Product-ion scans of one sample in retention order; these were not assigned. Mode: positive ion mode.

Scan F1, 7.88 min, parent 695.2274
mass/charge = 99.0804; 117.0912; 175.1345; 186.1236; 233.1740; 313.1958; 351.2231; 380.2491; 409.2667; 438.2877; 438.7896; 447.2918; 467.3087; 467.8106; 496.3301; 496.8314; 505.3323; 525.3533; 525.8544; 554.3736; 554.8755; 563.3772; 583.3925; 583.8931; 612.4156; 612.9172; 621.4174; 641.4348; 641.9334; 679.4573; 691.7161; 691.9702; 692.2170; 695.2264
Height = 11; 24; 20; 15; 22; 11; 14; 16; 29; 33; 13; 19; 21; 12; 33; 13; 13; 19; 18; 22; 15; 11; 17; 12; 17; 15; 11; 17; 13; 13; 12; 16; 12; 999

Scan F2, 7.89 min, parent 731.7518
mass/charge = 99.0816; 108.0851; 115.0757; 117.0912; 157.1219; 175.1316; 186.1270; 233.1751; 244.1665; 273.1859; 380.2498; 389.2526; 395.2494; 409.2670; 424.2755; 431.2784; 438.2876; 447.2906; 453.2930; 467.3046; 496.3297; 496.8325; 511.3294; 525.3508; 547.3673; 554.3713; 554.8735; 583.3898; 612.4131; 612.9122; 627.4255; 641.4429; 728.2445; 728.4954; 728.9972; 731.7490
Height = 12; 13; 16; 44; 17; 36; 15; 16; 13; 13; 16; 13; 14; 22; 14; 16; 24; 15; 13; 24; 24; 12; 13; 17; 12; 21; 14; 14; 14; 16; 14; 16; 23; 40; 17; 999

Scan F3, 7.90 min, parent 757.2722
mass/charge = 81.0316; 108.0868; 115.0768; 117.0904; 132.0989; 133.0874; 137.1068; 157.1048; 157.1225; 175.1339; 186.1243; 195.8057; 233.1734; 409.2653; 431.2738; 438.2848; 447.2875; 460.3015; 467.3102; 489.3338; 496.3258; 518.3440; 525.3500; 547.3562; 554.3757; 563.3781; 598.3994; 621.4126; 699.4821; 742.7562; 753.7638; 754.0098; 754.2640; 754.5112; 754.7637; 757.2665
Height = 48; 88; 87; 204; 41; 54; 73; 62; 63; 169; 76; 42; 109; 59; 43; 61; 47; 37; 41; 41; 57; 49; 60; 45; 68; 38; 49; 37; 39; 64; 232; 239; 190; 106; 101; 999

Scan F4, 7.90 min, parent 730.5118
mass/charge = 99.0797; 115.0762; 117.0910; 157.1224; 175.1328; 215.1478; 233.1744; 351.2228; 395.2513; 409.2681; 438.2875; 445.2844; 453.2933; 460.3034; 467.3101; 467.8116; 483.9839; 496.3292; 525.3517; 540.3564; 540.8569; 554.3693; 554.8732; 569.3735; 583.3930; 598.3952; 612.4116; 612.9133; 627.4188; 641.4288; 699.4850; 727.9954; 728.2496; 728.4938; 728.7495; 728.9980
Height = 233; 267; 497; 217; 402; 229; 416; 237; 255; 409; 581; 248; 269; 287; 314; 217; 233; 330; 290; 254; 243; 342; 324; 205; 310; 215; 271; 252; 223; 228; 218; 307; 796; 999; 440; 525

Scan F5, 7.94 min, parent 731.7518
mass/charge = 99.0802; 108.0854; 115.0770; 117.0907; 157.1223; 175.1340; 186.1246; 233.1744; 244.1657; 371.2418; 380.2497; 389.2472; 409.2683; 438.2871; 445.2920; 447.2960; 467.3100; 482.3108; 496.3335; 525.3494; 525.8535; 540.3542; 540.8608; 554.3754; 554.8786; 569.3754; 583.3948; 598.3976; 612.4153; 641.4366; 709.4762; 714.4839; 728.2520; 728.4960; 728.7433; 731.7509
Height = 16; 11; 13; 27; 11; 28; 14; 13; 11; 11; 11; 12; 23; 13; 13; 11; 21; 11; 15; 20; 15; 11; 11; 13; 12; 11; 17; 12; 18; 14; 13; 12; 25; 33; 21; 999

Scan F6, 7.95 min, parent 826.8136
mass/charge = 81.0327; 99.0808; 115.0747; 117.0906; 157.1231; 175.1312; 177.1133; 186.1244; 197.1158; 233.1752; 291.2213; 409.2695; 437.2793; 456.2931; 468.3058; 525.3529; 554.3702; 563.3719; 583.8937; 605.3998; 612.4147; 671.4549; 679.4516; 759.5176; 779.5389; 790.2912; 795.5331; 804.7963; 815.8063; 822.9141; 823.0599; 823.3066; 823.5716; 823.8039; 824.0527; 826.8120
Height = 34; 48; 36; 108; 58; 86; 36; 40; 37; 83; 34; 36; 30; 30; 30; 42; 36; 31; 30; 47; 34; 30; 33; 33; 35; 32; 36; 35; 34; 34; 39; 42; 82; 40; 51; 999

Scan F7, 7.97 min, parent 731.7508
mass/charge = 115.0754; 117.0917; 175.1320; 186.1263; 233.1754; 351.2283; 366.2296; 409.2662; 424.2703; 438.2857; 447.2939; 453.2940; 467.3070; 467.8088; 474.3148; 489.3262; 496.3324; 496.8337; 511.3379; 525.3505; 525.8536; 554.3734; 583.3922; 583.8955; 612.4154; 641.9370; 663.9573; 670.4558; 695.2241; 728.2441; 728.4975; 728.7484; 728.9952; 731.7507
Height = 19; 15; 19; 16; 15; 11; 13; 22; 11; 20; 13; 11; 25; 16; 12; 13; 16; 10; 11; 16; 14; 16; 13; 14; 11; 13; 10; 15; 12; 27; 22; 17; 14; 999

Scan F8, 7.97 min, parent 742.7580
mass/charge = 99.0806; 108.0866; 115.0769; 117.0916; 172.1093; 175.1320; 186.1240; 233.1751; 380.2457; 389.2525; 409.2657; 415.9412; 431.2765; 438.2883; 467.3083; 482.3109; 496.3317; 496.8347; 505.3376; 511.3344; 518.3400; 525.3517; 525.8521; 554.3714; 554.8740; 569.3780; 583.3988; 612.4169; 641.4333; 720.4897; 737.4965; 739.2548; 739.5040; 739.7568; 740.0032; 742.7581
Height = 26; 70; 26; 56; 26; 53; 56; 37; 37; 28; 45; 33; 25; 30; 41; 27; 65; 46; 39; 34; 29; 40; 28; 29; 25; 31; 27; 30; 26; 24; 32; 58; 57; 34; 29; 999

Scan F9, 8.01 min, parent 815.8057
mass/charge = 81.0329; 87.0454; 99.0817; 117.0909; 157.1216; 175.1329; 186.1233; 215.1470; 233.1749; 291.2191; 431.2887; 447.2957; 455.2990; 460.2940; 467.3112; 489.3257; 496.3322; 525.3554; 554.3748; 562.3669; 563.3757; 628.4079; 641.4437; 649.4302; 768.5314; 779.0341; 779.2761; 779.8040; 812.0527; 812.3048; 812.5480; 812.7977; 813.0555; 813.3108; 813.5390; 815.8062
Height = 33; 35; 87; 113; 47; 42; 49; 39; 82; 31; 29; 27; 27; 33; 45; 28; 31; 38; 37; 29; 33; 29; 29; 29; 34; 29; 29; 28; 64; 97; 142; 97; 51; 31; 38; 999

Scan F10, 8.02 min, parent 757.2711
mass/charge = 99.0801; 108.0860; 115.0752; 117.0923; 137.1071; 157.1056; 166.1259; 175.1341; 186.1244; 215.1502; 233.1755; 371.2431; 409.2650; 409.7666; 429.2821; 438.2855; 447.2918; 467.3074; 496.3301; 525.3479; 525.8562; 554.3723; 583.3922; 612.4113; 679.4545; 728.5009; 737.4985; 743.0065; 753.5065; 753.7654; 754.0159; 754.2621; 754.5162; 754.7690; 755.0319; 757.2687
Height = 37; 38; 38; 115; 35; 35; 40; 63; 57; 38; 81; 43; 66; 44; 42; 71; 38; 41; 54; 76; 36; 42; 38; 61; 54; 41; 35; 36; 34; 192; 196; 136; 124; 59; 40; 999

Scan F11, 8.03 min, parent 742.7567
mass/charge = 99.0806; 115.0756; 117.0924; 175.1337; 186.1249; 233.1756; 409.2654; 431.2808; 438.2902; 445.2880; 447.2904; 449.9603; 467.3088; 467.8138; 473.9833; 496.3300; 496.8325; 525.3490; 525.8488; 554.3724; 583.3889; 598.9059; 612.4126; 612.9119; 621.4139; 641.4340; 670.4604; 720.7458; 720.9965; 731.7542; 739.2512; 739.4998; 739.7466; 740.0173; 740.2534; 742.7571
Height = 48; 54; 65; 72; 40; 33; 49; 32; 33; 30; 33; 38; 29; 36; 33; 26; 27; 40; 32; 35; 44; 27; 29; 28; 27; 33; 29; 31; 45; 28; 50; 58; 34; 31; 27; 999

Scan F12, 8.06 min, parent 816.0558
mass/charge = 99.0804; 108.0858; 115.0748; 117.0916; 166.1270; 175.1349; 186.1254; 233.1767; 244.1720; 291.2187; 381.2354; 409.2689; 438.2898; 446.2867; 447.2925; 467.3072; 467.8059; 489.3182; 496.3319; 525.3486; 554.3743; 583.3967; 612.9127; 743.5056; 768.2686; 779.2876; 779.5312; 779.7764; 801.5419; 812.0477; 812.3040; 812.5598; 812.8010; 813.0551; 813.2183; 816.0569
Height = 28; 24; 58; 93; 30; 45; 28; 64; 24; 27; 22; 31; 44; 28; 31; 25; 22; 24; 40; 23; 42; 27; 23; 27; 27; 57; 37; 31; 39; 24; 96; 70; 100; 48; 27; 999

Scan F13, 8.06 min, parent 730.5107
mass/charge = 99.0824; 115.0756; 117.0919; 157.1221; 175.1332; 233.1757; 313.1976; 389.2507; 395.2513; 409.2666; 438.2909; 445.2900; 447.2933; 449.9610; 453.2942; 454.9672; 467.3102; 496.3281; 496.8332; 503.3279; 518.3438; 525.3524; 540.3562; 554.3719; 569.3755; 583.3943; 583.8926; 641.9319; 656.4417; 656.9449; 695.2269; 728.0016; 728.2454; 728.4944; 728.7496; 728.9946
Height = 203; 174; 447; 175; 293; 224; 174; 170; 314; 199; 205; 232; 243; 167; 184; 154; 327; 317; 202; 158; 180; 309; 230; 236; 222; 232; 179; 195; 157; 165; 172; 446; 999; 495; 450; 514

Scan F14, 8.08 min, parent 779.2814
mass/charge = 99.0806; 117.0924; 157.1223; 175.1342; 186.1237; 380.2504; 409.2643; 438.2892; 447.2918; 467.3049; 489.3260; 496.3321; 496.8242; 505.3348; 525.8544; 547.3619; 554.3803; 583.3934; 583.8986; 605.4041; 606.4099; 612.4128; 612.9074; 641.4322; 642.4396; 693.4655; 700.4750; 757.0149; 757.2657; 775.5340; 775.7760; 776.0268; 776.2776; 776.5332; 776.7763; 779.2803
Height = 21; 37; 14; 21; 21; 14; 19; 32; 14; 37; 14; 30; 13; 15; 13; 17; 24; 15; 13; 15; 14; 18; 13; 15; 13; 14; 14; 18; 14; 13; 23; 50; 23; 28; 15; 999

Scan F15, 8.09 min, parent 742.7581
mass/charge = 108.0853; 115.0751; 117.0920; 157.1050; 157.1223; 175.1336; 186.1218; 215.1451; 233.1759; 313.1966; 371.2376; 389.2541; 409.2692; 421.2706; 424.2764; 438.2891; 447.2909; 467.3051; 474.3183; 496.3281; 525.3503; 554.3713; 583.3919; 612.4173; 641.4329; 641.9380; 656.4373; 679.4615; 720.9888; 721.5010; 731.7487; 739.2523; 739.4993; 739.7522; 742.7572
Height = 33; 42; 55; 30; 60; 62; 46; 32; 42; 31; 32; 30; 55; 27; 30; 34; 34; 38; 43; 39; 38; 43; 38; 36; 61; 27; 33; 27; 38; 28; 39; 50; 49; 34; 999

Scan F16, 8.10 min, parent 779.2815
mass/charge = 99.0806; 101.0976; 115.0770; 117.0914; 157.1232; 175.1345; 186.1247; 233.1773; 409.2674; 431.2805; 438.2900; 438.7882; 460.3000; 467.3073; 469.9687; 473.9808; 489.3226; 496.3347; 525.3517; 525.8534; 547.3652; 554.3719; 583.3965; 612.9172; 613.4128; 641.4333; 641.9351; 670.4550; 693.4552; 757.5219; 775.5333; 775.7798; 776.0281; 776.2806; 776.5284; 779.2813
Height = 14; 12; 15; 24; 27; 18; 17; 15; 15; 18; 23; 12; 13; 21; 16; 12; 13; 15; 25; 15; 16; 16; 16; 12; 13; 15; 14; 12; 13; 17; 12; 21; 39; 30; 13; 999

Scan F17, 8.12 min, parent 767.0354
mass/charge = 99.0799; 108.0844; 117.0909; 157.1208; 175.1334; 186.1241; 215.1476; 233.1752; 244.1656; 247.8307; 389.2478; 409.2686; 409.7740; 431.2808; 438.2896; 438.7885; 439.2897; 447.2923; 467.3113; 496.3294; 505.3289; 525.8537; 554.3714; 562.3718; 583.3925; 612.4163; 613.4124; 613.8975; 729.4879; 731.7551; 757.5233; 764.5186; 764.7706; 765.0245; 765.2715; 765.5195
Height = 126; 101; 239; 185; 272; 191; 105; 176; 110; 108; 104; 101; 112; 108; 146; 116; 102; 116; 130; 175; 118; 146; 246; 117; 170; 139; 147; 104; 105; 182; 107; 640; 999; 821; 631; 371

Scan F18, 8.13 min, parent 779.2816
mass/charge = 99.0816; 115.0761; 117.0916; 157.1211; 166.1298; 175.1324; 215.1478; 233.1732; 380.2457; 389.2476; 409.2689; 411.9305; 431.2780; 438.2874; 447.2934; 467.3112; 467.8119; 489.3190; 496.3333; 525.3497; 554.3702; 554.8702; 583.3900; 584.3937; 612.4173; 612.9189; 635.4226; 670.4567; 737.5050; 757.5167; 775.7744; 776.0278; 776.2811; 776.5277; 776.7737; 779.2806
Height = 15; 22; 36; 25; 14; 26; 16; 15; 15; 20; 27; 18; 26; 22; 19; 32; 16; 17; 21; 25; 32; 16; 28; 14; 20; 17; 17; 15; 20; 25; 22; 51; 28; 26; 18; 999

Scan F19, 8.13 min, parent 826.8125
mass/charge = 87.0450; 108.0847; 117.0903; 157.1217; 175.1331; 186.1250; 233.1761; 380.2455; 389.2447; 438.2900; 447.2882; 503.3265; 504.3222; 525.3539; 547.3633; 554.3734; 612.4205; 641.9340; 657.4355; 730.0023; 779.0262; 779.5356; 779.7839; 787.0300; 790.5257; 795.5413; 805.0529; 822.9079; 823.0526; 823.2354; 823.3007; 823.5602; 823.8104; 824.0543; 824.5608; 826.8101
Height = 44; 25; 40; 42; 66; 31; 37; 26; 23; 34; 23; 28; 30; 30; 44; 36; 23; 23; 26; 23; 25; 33; 30; 24; 22; 43; 34; 28; 25; 66; 44; 115; 74; 26; 36; 999

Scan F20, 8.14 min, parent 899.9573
mass/charge = 87.0454; 108.0842; 115.0766; 117.0910; 157.1224; 159.1378; 166.1274; 175.1324; 186.1246; 195.1497; 206.1392; 215.1449; 233.1744; 380.2472; 409.7633; 438.2915; 447.2980; 467.8102; 496.3303; 505.3373; 525.3513; 525.8511; 554.3734; 583.3981; 612.4173; 621.4224; 641.4257; 641.9412; 699.9775; 737.4963; 853.5813; 895.9501; 896.6002; 896.8477; 897.1099; 899.9588
Height = 36; 29; 33; 135; 58; 23; 30; 117; 55; 23; 21; 27; 60; 22; 22; 36; 23; 23; 56; 44; 50; 30; 29; 34; 39; 28; 28; 27; 21; 25; 31; 34; 30; 22; 27; 999

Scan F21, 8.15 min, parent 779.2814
mass/charge = 99.0813; 108.0860; 115.0745; 117.0915; 157.1238; 166.1284; 175.1342; 186.1274; 233.1751; 380.2458; 409.2699; 409.7687; 438.2932; 467.3078; 467.8123; 468.3090; 469.9702; 470.3073; 496.3312; 496.8319; 525.3495; 554.3683; 583.3936; 605.4120; 612.4190; 613.4094; 641.4370; 642.4244; 670.4493; 693.4584; 757.5134; 775.7771; 776.0236; 776.2794; 776.5232; 779.2801
Height = 15; 12; 12; 28; 24; 12; 32; 12; 23; 19; 15; 12; 12; 17; 12; 12; 18; 20; 12; 14; 18; 19; 20; 13; 19; 12; 19; 13; 21; 11; 21; 18; 40; 21; 13; 999

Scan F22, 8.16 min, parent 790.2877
mass/charge = 99.0812; 115.0756; 117.0922; 157.1034; 157.1232; 175.1325; 186.1267; 233.1757; 371.2487; 380.2461; 409.2667; 438.2876; 447.2913; 467.3108; 496.3322; 512.3303; 525.3501; 554.3757; 583.3879; 612.4122; 612.9141; 641.4313; 670.4647; 715.4729; 728.4966; 737.4977; 768.0214; 768.2770; 768.5251; 768.7691; 786.5468; 786.7833; 787.0366; 787.2895; 787.5322; 790.2878
Height = 40; 38; 40; 26; 37; 61; 27; 42; 25; 25; 30; 39; 35; 30; 42; 32; 39; 39; 32; 37; 30; 25; 36; 25; 29; 27; 29; 32; 55; 32; 28; 59; 72; 33; 25; 999

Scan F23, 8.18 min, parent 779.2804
mass/charge = 99.0820; 117.0908; 157.1226; 175.1332; 186.1250; 233.1774; 351.2258; 380.2496; 409.2688; 415.9410; 429.2819; 431.2776; 432.2699; 438.2891; 447.2917; 467.3056; 489.3169; 519.3327; 525.3538; 554.3737; 583.3917; 612.4056; 621.4199; 641.4319; 642.4335; 693.4676; 731.9972; 737.4999; 768.2643; 775.5374; 775.7776; 776.0255; 776.2789; 776.5267; 776.7767; 779.2809
Height = 27; 28; 14; 29; 14; 18; 13; 18; 15; 18; 16; 13; 14; 21; 18; 19; 20; 13; 24; 17; 20; 16; 13; 15; 14; 13; 15; 16; 14; 18; 28; 37; 26; 15; 15; 999

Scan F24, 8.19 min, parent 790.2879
mass/charge = 99.0822; 108.0859; 117.0936; 157.1225; 175.1324; 186.1260; 215.1442; 233.1755; 351.2277; 380.2481; 402.2603; 431.2784; 438.2884; 438.7898; 467.3102; 496.3298; 525.3497; 525.8518; 526.3507; 554.3726; 554.8720; 583.3869; 612.9089; 641.4332; 699.4766; 768.0220; 768.2713; 768.5242; 768.7693; 780.5192; 786.5341; 786.7818; 787.0372; 787.2740; 787.5371; 790.2889
Height = 32; 21; 75; 26; 28; 21; 25; 31; 22; 22; 25; 27; 39; 31; 29; 36; 38; 25; 27; 29; 44; 24; 26; 26; 27; 42; 77; 48; 22; 24; 21; 32; 59; 35; 31; 999

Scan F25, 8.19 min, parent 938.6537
mass/charge = 99.0810; 115.0744; 117.0908; 157.1212; 166.1294; 175.1330; 186.1227; 233.1756; 244.1642; 409.2666; 438.2852; 438.7899; 447.3009; 467.3132; 467.8072; 496.3294; 525.3571; 554.3748; 554.8737; 583.3900; 583.8937; 612.4146; 641.4393; 641.9348; 670.4578; 758.0182; 815.5590; 853.5923; 918.9691; 919.3054; 919.6395; 919.9785; 934.6477; 934.9829; 935.3061; 938.6528
Height = 44; 37; 69; 42; 35; 70; 33; 49; 28; 44; 43; 47; 30; 65; 29; 46; 66; 45; 26; 47; 34; 26; 25; 26; 25; 27; 29; 31; 118; 212; 160; 77; 107; 124; 55; 999

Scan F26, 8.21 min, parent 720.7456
mass/charge = 81.0315; 108.0870; 115.0753; 117.0910; 157.1028; 175.1337; 186.1242; 215.1490; 233.1759; 351.2262; 380.2498; 409.2662; 431.2777; 438.2874; 447.2946; 467.3064; 467.8104; 489.3210; 496.3300; 505.3268; 518.3438; 525.3497; 547.3745; 554.3701; 583.3893; 612.4145; 612.9190; 641.4382; 679.4528; 717.2399; 717.4894; 717.7400; 717.9904; 720.7429
Height = 21; 17; 13; 28; 15; 27; 15; 16; 27; 15; 18; 32; 15; 21; 18; 21; 20; 15; 23; 16; 18; 19; 15; 21; 14; 17; 14; 18; 16; 32; 43; 37; 16; 999

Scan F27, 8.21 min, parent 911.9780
mass/charge = 99.0802; 115.0765; 117.0909; 157.1217; 175.1329; 186.1247; 233.1752; 273.1864; 380.2485; 389.2518; 409.2673; 409.7689; 438.2885; 438.7903; 447.2959; 467.3096; 467.8109; 496.3288; 496.8308; 525.3516; 525.8546; 554.3716; 554.8730; 583.3931; 583.8947; 612.4144; 612.9161; 641.4341; 641.9359; 670.4540; 670.9581; 679.4556; 699.4827; 728.4985; 795.5458; 853.5831
Height = 312; 236; 407; 317; 415; 337; 262; 252; 536; 236; 620; 337; 820; 312; 287; 999; 494; 696; 333; 689; 371; 769; 338; 608; 320; 595; 395; 472; 390; 438; 288; 269; 259; 327; 261; 203

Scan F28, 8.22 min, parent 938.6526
mass/charge = 99.0805; 117.0905; 157.1236; 175.1333; 186.1251; 233.1734; 291.2171; 380.2459; 409.2709; 438.2895; 447.2972; 467.3061; 496.3288; 525.3489; 554.3702; 554.8775; 583.4156; 612.4139; 641.4329; 670.4501; 679.4545; 699.4794; 699.9776; 737.5058; 853.5880; 880.6068; 911.6228; 918.9716; 919.3052; 919.6445; 919.9678; 920.3085; 934.6533; 934.9875; 935.3167; 938.6524
Height = 58; 85; 60; 58; 43; 49; 25; 23; 23; 41; 34; 49; 69; 32; 39; 29; 23; 28; 39; 29; 25; 32; 22; 23; 22; 28; 24; 105; 209; 146; 97; 39; 66; 85; 51; 999

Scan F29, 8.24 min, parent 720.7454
mass/charge = 117.0917; 157.1228; 166.1286; 175.1342; 186.1236; 215.1474; 233.1772; 380.2432; 409.2712; 409.7714; 429.2819; 431.2855; 438.2855; 438.7895; 447.2925; 460.2968; 467.3114; 489.3222; 496.3305; 496.8293; 518.3468; 525.3484; 547.3580; 554.3708; 576.3811; 576.8832; 583.3945; 583.8983; 605.4045; 612.4147; 612.9144; 717.2405; 717.4889; 717.7409; 717.9913; 720.7437
Height = 35; 17; 14; 26; 20; 13; 15; 15; 23; 13; 14; 19; 25; 14; 15; 15; 18; 25; 27; 16; 13; 24; 18; 17; 13; 17; 23; 14; 14; 17; 14; 33; 41; 44; 16; 999

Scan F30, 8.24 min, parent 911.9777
mass/charge = 115.0754; 117.0908; 157.1219; 175.1337; 186.1249; 233.1752; 313.1982; 380.2457; 389.2505; 409.2663; 409.7693; 438.2885; 438.7896; 447.2937; 467.3098; 467.8093; 496.3313; 496.8326; 525.3522; 525.8541; 554.3724; 554.8730; 583.3926; 583.8926; 612.4141; 612.9137; 641.4347; 641.9340; 670.4553; 699.4794; 699.9772; 737.5029; 795.5424; 853.5864; 909.6271; 909.9628
Height = 295; 642; 393; 470; 498; 287; 328; 590; 353; 763; 309; 943; 555; 445; 999; 627; 910; 484; 827; 448; 699; 540; 867; 544; 701; 370; 533; 285; 444; 318; 313; 291; 372; 359; 308; 475

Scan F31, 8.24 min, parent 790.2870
mass/charge = 99.0815; 108.0862; 115.0746; 117.0928; 157.1227; 175.1332; 186.1236; 233.1766; 373.2344; 380.2480; 409.2697; 435.2859; 438.2888; 467.3100; 548.3594; 554.3696; 554.8788; 583.3952; 612.4150; 641.4354; 670.4567; 679.4542; 699.9860; 737.5042; 768.0215; 768.2731; 768.5274; 768.7734; 769.0355; 786.5335; 786.7827; 787.0325; 787.2821; 787.5379; 788.0328; 790.2872
Height = 31; 23; 30; 34; 25; 45; 23; 27; 26; 29; 27; 27; 25; 48; 28; 35; 27; 32; 33; 33; 27; 22; 22; 23; 40; 61; 54; 33; 23; 37; 38; 70; 52; 41; 23; 999

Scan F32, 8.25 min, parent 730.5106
mass/charge = 117.0906; 157.1226; 175.1342; 186.1234; 233.1736; 371.2427; 373.2339; 402.2557; 409.2673; 424.2739; 438.2892; 447.2966; 460.2991; 464.9711; 467.3070; 467.8086; 496.3321; 511.3362; 525.3530; 525.8552; 554.3757; 569.3731; 569.8866; 583.3994; 612.4114; 641.4393; 641.9353; 695.2242; 709.4771; 727.9974; 728.2446; 728.4966; 728.7476; 728.9929
Height = 396; 235; 333; 371; 209; 286; 199; 228; 313; 234; 337; 221; 230; 282; 332; 188; 303; 243; 275; 201; 244; 185; 227; 210; 250; 255; 206; 182; 185; 551; 999; 979; 671; 442

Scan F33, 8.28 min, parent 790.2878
mass/charge = 99.0806; 117.0910; 157.1244; 175.1329; 186.1248; 233.1752; 380.2455; 438.2916; 438.7890; 447.2852; 496.3332; 513.3341; 525.3528; 525.8503; 547.3596; 583.3954; 583.8961; 599.3922; 612.4117; 642.4259; 657.9449; 670.4658; 757.5184; 768.0214; 768.2719; 768.5250; 768.7795; 769.0260; 774.0189; 786.5417; 786.7877; 787.0337; 787.2828; 787.5355; 787.7897; 790.2871
Height = 33; 48; 42; 46; 28; 31; 26; 25; 22; 23; 23; 25; 36; 25; 30; 36; 26; 31; 25; 24; 22; 24; 52; 28; 59; 50; 34; 28; 24; 38; 68; 68; 41; 25; 27; 999

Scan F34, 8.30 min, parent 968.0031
mass/charge = 87.0452; 99.0801; 117.0908; 233.1749; 373.2332; 395.2534; 438.2888; 453.2906; 466.3061; 467.3118; 489.3206; 496.3335; 511.3369; 518.3356; 525.3489; 540.3561; 540.8506; 547.3653; 554.3903; 569.3757; 583.3969; 605.4036; 627.9191; 641.4320; 657.4596; 743.5114; 918.9764; 919.3022; 919.6380; 919.9763; 938.3168; 938.6499; 948.9960; 963.9927; 964.3230; 968.0031
Height = 14; 17; 37; 14; 12; 14; 12; 13; 15; 15; 13; 14; 15; 17; 18; 17; 14; 16; 13; 18; 17; 16; 16; 13; 12; 13; 21; 47; 31; 22; 17; 24; 12; 15; 13; 999

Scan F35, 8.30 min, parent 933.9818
mass/charge = 99.0814; 115.0759; 117.0912; 157.1208; 175.1332; 186.1247; 215.1450; 233.1748; 380.2463; 409.2689; 438.2892; 438.7907; 467.3096; 467.8095; 496.3295; 496.8326; 525.3542; 525.8533; 526.3557; 554.3746; 554.8724; 583.3907; 583.8980; 612.4125; 612.9127; 613.4159; 641.4332; 641.9294; 670.4500; 699.4818; 699.9766; 795.5418; 853.5907; 911.6230; 912.6306; 933.9807
Height = 82; 75; 127; 103; 94; 61; 51; 64; 60; 100; 79; 71; 123; 94; 160; 52; 133; 66; 52; 125; 59; 104; 91; 93; 65; 52; 73; 60; 81; 60; 64; 62; 58; 67; 65; 999

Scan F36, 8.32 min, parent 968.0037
mass/charge = 99.0814; 117.0917; 157.1198; 206.1424; 380.2535; 395.2541; 409.2634; 424.2721; 438.2947; 447.2921; 453.2902; 467.3127; 489.3181; 496.3295; 496.8322; 525.3502; 554.3731; 569.3723; 569.8855; 583.4052; 612.4123; 641.4362; 663.4488; 670.4590; 721.4898; 737.5007; 918.9725; 919.3121; 919.6392; 919.9757; 938.3215; 938.6442; 938.9871; 963.9902; 966.3566; 968.0046
Height = 22; 27; 16; 12; 13; 14; 13; 16; 22; 12; 16; 15; 13; 15; 14; 17; 18; 16; 13; 15; 22; 14; 15; 12; 13; 12; 22; 26; 35; 22; 15; 15; 20; 14; 14; 999

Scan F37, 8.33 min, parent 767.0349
mass/charge = 117.0918; 157.1217; 175.1324; 233.1752; 313.1992; 380.2492; 409.2656; 416.2698; 417.2670; 438.2866; 460.3029; 467.3115; 489.3213; 496.3263; 496.8355; 518.3458; 525.3491; 525.8527; 554.3712; 583.3923; 584.3971; 612.4103; 613.9102; 641.4348; 671.4453; 720.4910; 720.7479; 720.9907; 731.7435; 732.2510; 764.2693; 764.5198; 764.7667; 765.0206; 765.2695; 765.5193
Height = 198; 118; 170; 177; 112; 156; 133; 125; 128; 164; 139; 126; 124; 169; 128; 185; 143; 122; 120; 164; 202; 183; 129; 134; 119; 232; 145; 119; 191; 128; 126; 722; 999; 758; 517; 371

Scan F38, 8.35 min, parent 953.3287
mass/charge = 99.0803; 117.0913; 157.1234; 175.1331; 215.1483; 409.2691; 431.2814; 438.2910; 447.2972; 467.3025; 496.3286; 518.3414; 525.3549; 525.8505; 547.3619; 547.8667; 554.3716; 554.8782; 583.3951; 605.9051; 612.9227; 634.9293; 641.4419; 641.9433; 670.4617; 670.9603; 679.4620; 692.4731; 692.9753; 795.5477; 899.9615; 900.2928; 933.9818; 949.3289; 951.3521; 953.3282
Height = 21; 38; 16; 20; 15; 14; 12; 22; 14; 12; 19; 11; 10; 16; 14; 13; 18; 13; 12; 12; 14; 14; 13; 11; 11; 12; 11; 17; 10; 12; 14; 11; 11; 15; 12; 999

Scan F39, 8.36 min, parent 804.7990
mass/charge = 81.0330; 99.0814; 115.0756; 117.0925; 157.1215; 175.1324; 197.1146; 233.1768; 410.2683; 411.2757; 431.7848; 467.8160; 474.9777; 496.3283; 513.3300; 526.3383; 554.8669; 600.3961; 612.4169; 656.4428; 757.5286; 768.0285; 768.5227; 769.2860; 790.2873; 790.5292; 801.0474; 801.2942; 801.5458; 801.7961; 802.0454; 802.2874; 802.5518; 802.8884; 803.2235; 804.7982
Height = 33; 38; 35; 76; 28; 53; 33; 30; 20; 20; 19; 21; 20; 35; 23; 23; 20; 20; 28; 32; 27; 31; 28; 20; 63; 35; 65; 158; 238; 201; 133; 56; 30; 55; 75; 999

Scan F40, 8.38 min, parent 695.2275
mass/charge = 108.0873; 117.0921; 175.1336; 186.1239; 233.1771; 380.2466; 389.2539; 409.2673; 438.2896; 438.7935; 454.9703; 467.3108; 467.8159; 496.3301; 525.3487; 525.8586; 554.3704; 554.8730; 583.3903; 583.8960; 612.4124; 612.9069; 621.4197; 641.4327; 670.4547; 691.7219; 691.9724; 692.2198; 692.4743; 693.4772; 695.2274
Height = 10; 9; 17; 10; 7; 13; 10; 20; 17; 12; 9; 15; 9; 19; 15; 11; 26; 9; 10; 10; 15; 10; 7; 11; 8; 13; 17; 13; 12; 8; 999

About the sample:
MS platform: impact HD
Study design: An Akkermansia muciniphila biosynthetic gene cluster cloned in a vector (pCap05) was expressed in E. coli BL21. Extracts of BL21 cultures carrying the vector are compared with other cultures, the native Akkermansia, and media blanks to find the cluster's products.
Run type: pooled QC
Title: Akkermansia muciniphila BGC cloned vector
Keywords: Gut microbiome, Akkermansia muciniphila
